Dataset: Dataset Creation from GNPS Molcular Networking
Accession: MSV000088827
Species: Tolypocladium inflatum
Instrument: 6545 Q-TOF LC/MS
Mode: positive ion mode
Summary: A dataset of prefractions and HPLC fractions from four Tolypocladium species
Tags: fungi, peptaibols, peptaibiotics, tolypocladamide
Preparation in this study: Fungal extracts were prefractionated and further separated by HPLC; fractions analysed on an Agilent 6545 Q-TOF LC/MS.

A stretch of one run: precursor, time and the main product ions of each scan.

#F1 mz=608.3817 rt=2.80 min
87.0422:999 89.0580:740 133.0852:541 219.1194:493 265.1602:458 266.1657:693 388.8118:295 511.0096:102 563.6700:276 565.6761:322 567.2701:175 591.3540:310 608.3813:500

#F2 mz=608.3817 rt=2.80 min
89.0593:999 247.1596:93 302.0197:79 368.9877:154 454.6869:71 494.2465:247

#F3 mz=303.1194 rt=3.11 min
55.9340:164 69.0701:518 84.9582:392 91.0534:999 112.8994:730 140.9083:61

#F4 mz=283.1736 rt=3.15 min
89.0588:999 89.0907:47 206.9431:480 214.9153:680 238.8836:175 255.1114:301 266.8777:345 267.9402:124

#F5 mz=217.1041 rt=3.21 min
79.0532:125 100.0771:102 100.9194:159 121.0622:283 121.0996:187 126.8736:101 144.9103:253 146.0316:59 154.9224:95 172.8635:999

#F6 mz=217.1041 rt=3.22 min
67.0299:972 72.9391:999 77.0392:338 102.9413:177 118.9213:523 120.9526:739 142.0729:557 160.0731:234 180.9178:85 208.9225:312

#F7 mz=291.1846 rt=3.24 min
82.9813:164 107.0474:180 108.9968:304 134.0953:212 135.0756:147 157.1008:108 158.0968:88 167.0062:400 182.0950:113 184.1104:111 198.1273:452 198.8804:216 247.1168:245 260.1295:396 261.1363:489 275.1524:999 276.1618:390 277.1663:175

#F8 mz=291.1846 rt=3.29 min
56.9656:97 70.0645:483 93.0710:458 100.9241:498 130.0622:77 134.1119:289 154.9110:144 171.1065:236 173.1322:187 176.8821:370 190.8278:196 247.1217:306 260.0758:190 260.1322:999 261.1364:485 275.1573:252 276.1552:674

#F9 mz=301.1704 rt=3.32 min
212.8238:120 213.8205:29 225.1282:189 250.1477:158 256.8583:49 256.9273:132 258.7864:135 259.2194:99 283.9775:156 285.1367:107 286.1533:142 299.1471:80 301.1687:999

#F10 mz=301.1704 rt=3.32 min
62.9294:288 89.0622:97 116.0630:119 127.0531:229 142.9619:133 144.9256:84 154.8893:270 156.0803:260 158.0957:273 171.1027:161 200.1452:113 201.0920:167 210.1102:143 224.8317:90 285.1379:999 286.1418:318 299.1531:53 301.1703:87

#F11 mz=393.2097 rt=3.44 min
69.0697:348 239.1420:68 317.1012:130 331.1535:338 346.1779:45 349.1961:116 361.1727:92 378.7852:99 393.2084:999

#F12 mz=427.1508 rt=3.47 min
62.9833:205 97.0764:404 115.9604:331 143.0869:236 157.0898:369 158.0972:180 160.1136:253 172.8776:178 205.1031:174 215.0808:248 273.1391:171 299.1513:287 301.1693:180 315.1873:807 316.1902:894 317.1952:219 330.2130:999 399.2137:169
